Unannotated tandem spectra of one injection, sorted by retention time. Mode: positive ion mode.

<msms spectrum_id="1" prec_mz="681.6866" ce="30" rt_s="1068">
<productMz>74.0964 194.1337 250.2532 381.3002 382.3031 604.5479</productMz>
<int>1000 145 208 366 440 128</int>
</msms>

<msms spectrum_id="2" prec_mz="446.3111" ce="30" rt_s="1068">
<productMz>50.1558 74.2934 88.1117 98.0201 125.3051 147.3448 196.7467 357.9896</productMz>
<int>196 161 1000 179 191 194 167 184</int>
</msms>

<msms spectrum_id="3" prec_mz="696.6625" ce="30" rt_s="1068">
<productMz>88.1120 89.1157 141.8315 250.2535 268.2617</productMz>
<int>1000 96 32 69 42</int>
</msms>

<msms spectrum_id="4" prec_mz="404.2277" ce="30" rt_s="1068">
<productMz>88.1119 102.1276 293.9137 294.8889</productMz>
<int>1000 286 243 234</int>
</msms>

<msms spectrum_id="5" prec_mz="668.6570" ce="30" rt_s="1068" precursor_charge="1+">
<productMz>88.1123 297.1405 346.6956 409.3296 592.6021</productMz>
<int>1000 675 801 838 833</int>
</msms>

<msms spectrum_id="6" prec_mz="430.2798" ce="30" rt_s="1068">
<productMz>68.2016 88.1119 102.1280 115.7969 126.4387 157.0684 183.4682 288.4946</productMz>
<int>244 1000 362 279 261 247 261 292</int>
</msms>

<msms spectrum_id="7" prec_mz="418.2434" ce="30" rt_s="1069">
<productMz>74.0968 88.1119 102.1275 156.8634 177.7847</productMz>
<int>379 1000 564 312 364</int>
</msms>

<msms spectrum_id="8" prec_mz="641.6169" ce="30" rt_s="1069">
<productMz>88.1120 137.9268 250.2535 251.2562 252.2590 268.2635 269.2653 286.2734 383.3145 564.6625 605.5911 623.6207</productMz>
<int>264 218 765 582 346 490 268 314 696 208 254 1000</int>
</msms>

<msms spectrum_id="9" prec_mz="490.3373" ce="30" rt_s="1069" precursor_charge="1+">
<productMz>59.0603 88.1118 248.0429 415.4613</productMz>
<int>218 1000 202 195</int>
</msms>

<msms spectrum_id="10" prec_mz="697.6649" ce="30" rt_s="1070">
<productMz>79.0019 88.1119 89.1158 95.9667 268.2640 396.2041 439.0707 530.0237</productMz>
<int>258 1000 271 324 283 304 294 271</int>
</msms>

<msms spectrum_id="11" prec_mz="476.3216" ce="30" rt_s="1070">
<productMz>74.0963 88.1120 102.1276 120.9911 147.8186 241.1942</productMz>
<int>330 1000 514 351 339 393</int>
</msms>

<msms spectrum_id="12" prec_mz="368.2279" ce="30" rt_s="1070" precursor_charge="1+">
<productMz>113.9551 118.8866 334.0292 342.0160</productMz>
<int>773 1000 870 780</int>
</msms>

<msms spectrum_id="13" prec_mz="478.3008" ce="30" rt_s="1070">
<productMz>59.0604 88.1119</productMz>
<int>41 1000</int>
</msms>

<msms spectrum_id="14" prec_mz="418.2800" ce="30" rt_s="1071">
<productMz>59.0604 88.1120 102.1273 127.8725 233.9097 374.3548</productMz>
<int>480 1000 510 286 267 282</int>
</msms>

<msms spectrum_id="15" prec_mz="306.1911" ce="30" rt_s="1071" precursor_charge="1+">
<productMz>52.5687 56.9477 68.8389 69.8851 116.9838</productMz>
<int>841 909 810 842 1000</int>
</msms>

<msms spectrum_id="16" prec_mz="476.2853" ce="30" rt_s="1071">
<productMz>59.0605 88.1119 102.1285 135.0809 175.0065</productMz>
<int>422 1000 511 423 521</int>
</msms>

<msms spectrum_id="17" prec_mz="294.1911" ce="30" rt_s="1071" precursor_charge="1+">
<productMz>58.4427 77.0464 84.7826 88.4481 103.6297 122.6519 207.4255</productMz>
<int>921 900 909 964 911 904 1000</int>
</msms>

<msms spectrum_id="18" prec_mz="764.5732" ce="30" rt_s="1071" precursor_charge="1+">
<productMz>92.5271 102.1275 130.0819 131.8135 255.1608 316.6394</productMz>
<int>68 1000 72 85 74 77</int>
</msms>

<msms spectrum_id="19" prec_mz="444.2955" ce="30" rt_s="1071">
<productMz>59.0604 88.1119 236.1071 382.3546 434.2405</productMz>
<int>636 1000 401 437 382</int>
</msms>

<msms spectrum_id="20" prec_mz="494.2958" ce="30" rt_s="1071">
<productMz>58.0140 71.0862 111.1162 120.0649 201.0277 309.8610 485.7980</productMz>
<int>1000 844 744 700 781 667 781</int>
</msms>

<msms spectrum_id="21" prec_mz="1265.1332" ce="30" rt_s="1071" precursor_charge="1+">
<productMz>148.0908 574.2495 630.5784 759.2787</productMz>
<int>596 562 1000 583</int>
</msms>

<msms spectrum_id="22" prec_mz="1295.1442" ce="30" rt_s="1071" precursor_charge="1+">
<productMz>138.8295 148.9490 208.8236 660.5899</productMz>
<int>546 580 508 1000</int>
</msms>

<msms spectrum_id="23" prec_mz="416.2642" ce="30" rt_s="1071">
<productMz>88.1121 102.1274 131.1160 373.6556</productMz>
<int>1000 291 276 342</int>
</msms>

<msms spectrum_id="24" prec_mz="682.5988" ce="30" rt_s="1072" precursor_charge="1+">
<productMz>77.0860 375.9146 442.3977 482.6959</productMz>
<int>911 848 1000 911</int>
</msms>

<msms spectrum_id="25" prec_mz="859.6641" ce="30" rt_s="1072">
<productMz>93.0703 95.0857 107.0852 109.1010 121.1015 123.1169 135.1168 137.1325 147.1177 149.1327 161.1328 173.1311 177.1645 184.0731 680.6605</productMz>
<int>333 821 426 688 880 750 637 351 511 1000 307 328 497 486 504</int>
</msms>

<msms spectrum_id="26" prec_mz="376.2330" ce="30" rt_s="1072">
<productMz>63.8925 88.1119 113.0597 344.7232</productMz>
<int>214 1000 252 260</int>
</msms>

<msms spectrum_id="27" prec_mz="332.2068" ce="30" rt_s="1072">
<productMz>79.5332 86.5584 88.1120 130.4199 192.4845 280.2999 292.1599</productMz>
<int>651 733 1000 605 758 622 713</int>
</msms>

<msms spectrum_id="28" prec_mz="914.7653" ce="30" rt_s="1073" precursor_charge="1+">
<productMz>113.0594 170.9984 240.1427 293.8829 873.7083</productMz>
<int>980 918 938 896 1000</int>
</msms>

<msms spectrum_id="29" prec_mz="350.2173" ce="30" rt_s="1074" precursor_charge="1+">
<productMz>50.6680 60.0890 135.2177 140.6640 298.5805 309.7834</productMz>
<int>815 891 945 880 1000 849</int>
</msms>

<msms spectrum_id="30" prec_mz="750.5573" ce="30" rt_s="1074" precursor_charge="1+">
<productMz>88.1119 208.0926 330.1923 411.9986 431.7205 585.3537</productMz>
<int>1000 32 32 34 31 31</int>
</msms>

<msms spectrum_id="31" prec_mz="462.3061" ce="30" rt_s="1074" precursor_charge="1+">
<productMz>59.0603 88.1121 102.1276 213.6922</productMz>
<int>315 1000 615 244</int>
</msms>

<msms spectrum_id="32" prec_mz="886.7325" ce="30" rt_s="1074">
<productMz>113.0598 173.0822 174.0036 184.0733 203.8906 488.8777</productMz>
<int>1000 288 287 265 280 296</int>
</msms>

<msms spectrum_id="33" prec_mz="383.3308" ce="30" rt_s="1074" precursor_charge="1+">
<productMz>88.1120 102.1281 118.4989 127.2717 383.3285</productMz>
<int>277 282 209 194 1000</int>
</msms>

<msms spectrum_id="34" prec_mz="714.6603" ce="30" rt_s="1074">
<productMz>80.7720 93.7455 104.3323 171.8065 405.1651 529.9966</productMz>
<int>786 817 807 858 911 1000</int>
</msms>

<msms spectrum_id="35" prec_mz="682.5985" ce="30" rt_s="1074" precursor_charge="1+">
<productMz>147.7075 234.1859 239.6206 381.6581</productMz>
<int>928 971 954 1000</int>
</msms>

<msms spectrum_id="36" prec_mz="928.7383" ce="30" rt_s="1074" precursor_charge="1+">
<productMz>172.7126 217.6909 282.2817 406.8073 601.5285</productMz>
<int>588 527 1000 419 566</int>
</msms>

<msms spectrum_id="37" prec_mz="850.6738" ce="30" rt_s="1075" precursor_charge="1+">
<productMz>184.0733 498.4340 832.6627 850.6730</productMz>
<int>34 5 8 1000</int>
</msms>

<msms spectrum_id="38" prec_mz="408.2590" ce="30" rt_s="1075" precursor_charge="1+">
<productMz>78.2891 106.8387 128.7360 199.2352 217.3534</productMz>
<int>1000 889 924 928 943</int>
</msms>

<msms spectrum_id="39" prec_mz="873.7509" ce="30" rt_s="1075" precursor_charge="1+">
<productMz>184.0735 250.2528 354.9470 630.6219</productMz>
<int>304 1000 195 434</int>
</msms>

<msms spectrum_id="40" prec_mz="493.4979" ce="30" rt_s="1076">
<productMz>57.0698 59.0604 83.0852 97.1011 102.0666 102.1278 111.1167 126.9163 357.0616</productMz>
<int>384 682 400 719 479 1000 476 398 504</int>
</msms>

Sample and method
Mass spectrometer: Thermo Orbitrap ID-X Tribrid
Study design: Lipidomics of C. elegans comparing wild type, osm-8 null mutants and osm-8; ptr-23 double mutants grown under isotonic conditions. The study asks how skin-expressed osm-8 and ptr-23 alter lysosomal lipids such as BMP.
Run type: pooled QC
Method: positive mode lipidomics, C18
This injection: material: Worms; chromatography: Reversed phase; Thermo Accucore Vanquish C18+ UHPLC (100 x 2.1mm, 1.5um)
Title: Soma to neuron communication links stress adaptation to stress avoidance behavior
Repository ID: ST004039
